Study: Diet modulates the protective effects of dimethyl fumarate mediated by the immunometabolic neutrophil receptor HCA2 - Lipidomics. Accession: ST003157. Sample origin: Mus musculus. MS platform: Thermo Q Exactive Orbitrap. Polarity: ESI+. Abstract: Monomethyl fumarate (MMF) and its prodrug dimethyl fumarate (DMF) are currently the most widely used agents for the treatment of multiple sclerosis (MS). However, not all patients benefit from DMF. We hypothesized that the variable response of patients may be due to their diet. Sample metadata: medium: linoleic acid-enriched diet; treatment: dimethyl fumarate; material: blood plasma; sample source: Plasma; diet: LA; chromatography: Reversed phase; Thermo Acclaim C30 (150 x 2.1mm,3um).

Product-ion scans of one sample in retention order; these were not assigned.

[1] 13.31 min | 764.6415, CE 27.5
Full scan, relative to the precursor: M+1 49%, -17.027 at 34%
idx,Mass,INTENSITY
1,77.955,3
2,86.097,4
3,91.949,8
4,102.927,3
5,184.074,67
6,185.077,15
7,186.078,7
8,195.041,3
9,218.039,3
10,224.237,3
11,236.238,31
12,252.269,6
13,254.248,4
14,264.270,100
15,282.281,8
16,374.756,4
17,584.578,6
18,586.597,5

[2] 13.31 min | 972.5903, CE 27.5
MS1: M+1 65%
idx,Mass,INTENSITY
1,86.097,27
2,91.951,72
3,100.958,9
4,116.031,9
5,146.982,100
6,613.581,12
7,631.568,27
8,653.550,74
9,777.536,42
10,836.612,29

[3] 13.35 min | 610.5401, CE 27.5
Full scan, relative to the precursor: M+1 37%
idx,Mass,INTENSITY
1,52.021,1
2,91.948,4
3,91.955,4
4,137.928,1
5,299.259,1
6,317.172,1
7,321.242,2
8,346.333,1
9,368.316,2
10,610.542,100

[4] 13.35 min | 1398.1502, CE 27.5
idx,Mass,INTENSITY
1,146.982,96
2,467.255,5
3,605.552,38
4,627.534,100
5,628.538,3
6,751.404,4
7,751.528,51
8,810.600,49

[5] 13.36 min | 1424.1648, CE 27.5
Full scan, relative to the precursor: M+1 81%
idx,Mass,INTENSITY
1,98.964,3
2,120.914,3
3,146.982,100
4,225.986,4
5,282.818,4
6,534.414,4
7,631.567,39
8,653.549,97
9,777.543,55
10,836.615,41
11,1233.200,4

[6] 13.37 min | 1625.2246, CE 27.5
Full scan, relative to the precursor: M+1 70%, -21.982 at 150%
idx,Mass,INTENSITY
1,146.971,18
2,146.982,100
3,152.861,17
4,184.073,80
5,198.090,25
6,223.293,19
7,245.668,21
8,399.458,23
9,486.065,28
10,528.907,30
11,606.560,31
12,627.536,57
13,628.541,42
14,653.550,81
15,654.561,30
16,752.531,35
17,772.425,27
18,777.540,35
19,811.603,40
20,1010.800,30

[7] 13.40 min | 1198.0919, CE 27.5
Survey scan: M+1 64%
idx,Mass,INTENSITY
1,91.949,5
2,105.993,1
3,312.928,2
4,461.282,2
5,486.342,2
6,580.834,2
7,609.533,3
8,610.542,100
9,611.542,6

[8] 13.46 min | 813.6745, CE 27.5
idx,Mass,INTENSITY
1,86.097,5
2,91.951,1
3,104.107,1
4,125.000,1
5,146.982,3
6,184.074,100
7,185.077,14
8,186.079,1

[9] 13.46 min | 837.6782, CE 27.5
idx,Mass,INTENSITY
1,69.070,1
2,71.086,2
3,81.070,2
4,83.086,1
5,86.097,34
6,87.100,4
7,91.950,3
8,95.086,4
9,97.101,2
10,109.102,2
11,123.117,1
12,125.000,1
13,146.982,100
14,147.986,5
15,164.993,2
16,184.074,70
17,184.098,1
18,185.077,2
19,188.009,2
20,493.270,2
21,494.270,2
22,631.562,3
23,632.572,18
24,653.550,5
25,654.553,45
26,778.547,10

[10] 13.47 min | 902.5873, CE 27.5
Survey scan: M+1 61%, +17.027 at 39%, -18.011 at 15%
idx,Mass,INTENSITY
1,86.097,58
2,91.953,50
3,146.982,83
4,181.874,17
5,184.074,24
6,259.147,21
7,283.031,17
8,341.257,17
9,446.133,18
10,555.725,19
11,645.780,20
12,651.521,100
13,740.504,19
14,775.518,28
15,834.601,22

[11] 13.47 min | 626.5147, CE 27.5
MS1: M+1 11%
idx,Mass,INTENSITY
1,53.980,32
2,60.045,34
3,91.953,100
4,110.069,33
5,174.206,36
6,221.044,32
7,236.297,35
8,264.268,60
9,296.968,33
10,575.661,38

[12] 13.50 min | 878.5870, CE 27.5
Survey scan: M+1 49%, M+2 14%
idx,Mass,INTENSITY
1,86.097,29
2,91.952,9
3,95.086,3
4,146.982,100
5,164.993,2
6,167.027,2
7,184.074,3
8,188.009,2
9,371.997,3
10,416.840,2
11,417.663,2
12,467.255,3
13,598.105,3
14,605.554,23
15,613.642,2
16,627.534,69
17,751.405,3
18,751.527,36
19,810.600,36

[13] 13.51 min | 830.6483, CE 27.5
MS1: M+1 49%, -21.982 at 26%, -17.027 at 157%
idx,Mass,INTENSITY
1,67.939,1
2,91.950,4
3,122.091,1
4,184.074,9
5,224.929,1
6,307.306,1
7,490.161,1
8,668.141,1
9,709.583,1
10,802.953,1
11,830.650,100

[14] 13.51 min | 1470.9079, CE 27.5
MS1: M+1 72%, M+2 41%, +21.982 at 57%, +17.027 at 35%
idx,Mass,INTENSITY
1,126.056,38
2,138.055,23
3,182.926,15
4,186.077,39
5,202.900,16
6,204.088,100
7,264.243,18
8,264.270,68
9,565.986,20
10,1107.541,23
11,1336.420,22
12,1465.774,24

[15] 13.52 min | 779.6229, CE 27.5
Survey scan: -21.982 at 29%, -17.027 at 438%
idx,Mass,INTENSITY
1,57.068,6
2,64.025,5
3,67.924,6
4,84.927,6
5,91.950,33
6,109.979,6
7,184.074,10
8,296.270,8
9,344.181,6
10,426.773,6
11,559.961,8
12,614.624,7
13,714.144,8
14,779.627,100

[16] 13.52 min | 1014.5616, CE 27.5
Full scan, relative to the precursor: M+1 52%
idx,Mass,INTENSITY
1,72.051,19
2,86.097,36
3,91.949,47
4,91.954,42
5,146.982,99
6,211.920,26
7,295.855,23
8,326.856,25
9,627.530,100
10,724.499,26
11,751.523,78
12,810.595,84
13,842.813,26
14,952.367,27

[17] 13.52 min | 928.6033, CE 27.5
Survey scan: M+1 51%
idx,Mass,INTENSITY
1,91.953,100
2,131.134,23
3,146.982,41
4,677.545,92

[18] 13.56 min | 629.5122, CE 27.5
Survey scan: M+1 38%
idx,Mass,INTENSITY
1,91.949,52
2,219.226,15
3,225.206,15
4,262.253,51
5,263.258,38
6,264.270,58
7,265.274,23
8,535.800,15
9,629.514,100

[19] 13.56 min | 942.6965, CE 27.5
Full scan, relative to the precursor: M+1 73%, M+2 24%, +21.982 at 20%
idx,Mass,INTENSITY
1,91.952,100
2,184.074,29
3,199.808,28
4,219.175,52
5,361.274,56
6,512.168,28
7,854.365,32

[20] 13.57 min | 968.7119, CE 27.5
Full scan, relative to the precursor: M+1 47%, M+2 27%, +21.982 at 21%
idx,Mass,INTENSITY
1,72.100,27
2,83.030,29
3,91.953,100
4,219.176,63
5,221.032,31
6,330.136,33
7,361.275,60
8,514.582,35

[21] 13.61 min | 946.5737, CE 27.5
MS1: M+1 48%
idx,Mass,INTENSITY
1,86.097,42
2,91.950,49
3,146.982,100
4,234.242,14
5,304.346,13
6,333.705,16
7,341.998,13
8,518.721,16
9,533.352,13
10,605.552,39
11,627.531,66
12,719.621,14
13,751.522,42
14,787.074,15
15,810.596,35

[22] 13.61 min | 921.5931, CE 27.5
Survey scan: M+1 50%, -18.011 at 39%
idx,Mass,INTENSITY
1,86.097,24
2,91.953,69
3,118.027,17
4,130.010,16
5,146.983,92
6,168.814,20
7,188.787,20
8,204.206,17
9,653.543,100
10,666.456,21
11,670.615,21
12,672.114,22
13,777.537,66
14,836.614,40
15,874.447,23

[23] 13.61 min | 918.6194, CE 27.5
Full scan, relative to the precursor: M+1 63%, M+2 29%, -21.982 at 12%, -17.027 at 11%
idx,Mass,INTENSITY
1,86.097,36
2,91.951,90
3,91.956,17
4,112.111,20
5,146.982,100
6,325.991,24
7,458.181,20
8,558.797,21
9,631.554,32
10,653.544,55
11,777.541,33
12,779.688,24

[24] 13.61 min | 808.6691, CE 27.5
idx,Mass,INTENSITY
1,86.097,38
2,91.952,12
3,95.086,5
4,99.984,4
5,106.886,4
6,146.982,78
7,168.196,5
8,170.880,4
9,184.074,100
10,199.940,4
11,208.098,4
12,216.032,4
13,240.903,5
14,255.728,5
15,256.249,5
16,262.254,16
17,264.270,10
18,351.741,4
19,495.187,5
20,603.536,13
21,624.565,8
22,625.506,21
23,625.575,32
24,749.567,10

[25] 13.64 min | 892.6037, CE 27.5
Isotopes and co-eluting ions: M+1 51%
idx,Mass,INTENSITY
1,86.097,32
2,91.951,71
3,146.982,100
4,184.074,17
5,187.927,17
6,261.856,16
7,641.545,35
8,799.363,22
9,824.572,21

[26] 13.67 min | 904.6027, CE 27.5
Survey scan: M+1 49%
idx,Mass,INTENSITY
1,69.070,2
2,86.097,36
3,91.951,8
4,92.957,3
5,95.086,3
6,97.101,2
7,132.822,2
8,137.892,2
9,146.982,100
10,164.992,2
11,184.074,3
12,206.952,2
13,367.941,2
14,399.266,2
15,465.239,3
16,631.568,29
17,653.550,96
18,653.642,1
19,653.662,3
20,777.541,42
21,836.476,3
22,836.617,33

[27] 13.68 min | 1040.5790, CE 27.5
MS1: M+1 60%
idx,Mass,INTENSITY
1,86.097,33
2,91.952,54
3,146.982,73
4,276.904,17
5,284.029,17
6,330.127,19
7,403.766,19
8,410.023,16
9,610.390,23
10,631.568,24
11,653.549,100
12,777.538,50
13,836.617,76
14,1029.536,19

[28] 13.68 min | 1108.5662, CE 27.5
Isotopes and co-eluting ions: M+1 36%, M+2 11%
idx,Mass,INTENSITY
1,83.974,32
2,86.097,58
3,91.954,84
4,146.983,70
5,216.254,32
6,276.135,42
7,413.280,39
8,585.999,38
9,653.550,66
10,777.539,100
11,836.608,97

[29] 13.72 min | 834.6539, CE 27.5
idx,Mass,INTENSITY
1,84.880,4
2,86.097,46
3,89.109,5
4,91.948,10
5,91.954,11
6,107.128,5
7,146.982,100
8,184.074,87
9,185.079,6
10,186.078,6
11,213.874,5
12,344.374,5
13,491.256,5
14,532.867,5
15,629.549,12
16,637.760,5
17,650.587,9
18,651.530,47
19,651.592,42
20,711.383,5
21,775.555,17

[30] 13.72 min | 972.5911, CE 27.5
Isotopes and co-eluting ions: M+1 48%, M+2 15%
idx,Mass,INTENSITY
1,86.097,22
2,91.952,34
3,93.047,10
4,146.982,71
5,162.155,12
6,185.109,11
7,358.084,12
8,385.395,14
9,430.814,13
10,465.305,12
11,631.565,32
12,653.551,100
13,777.541,46
14,836.607,34
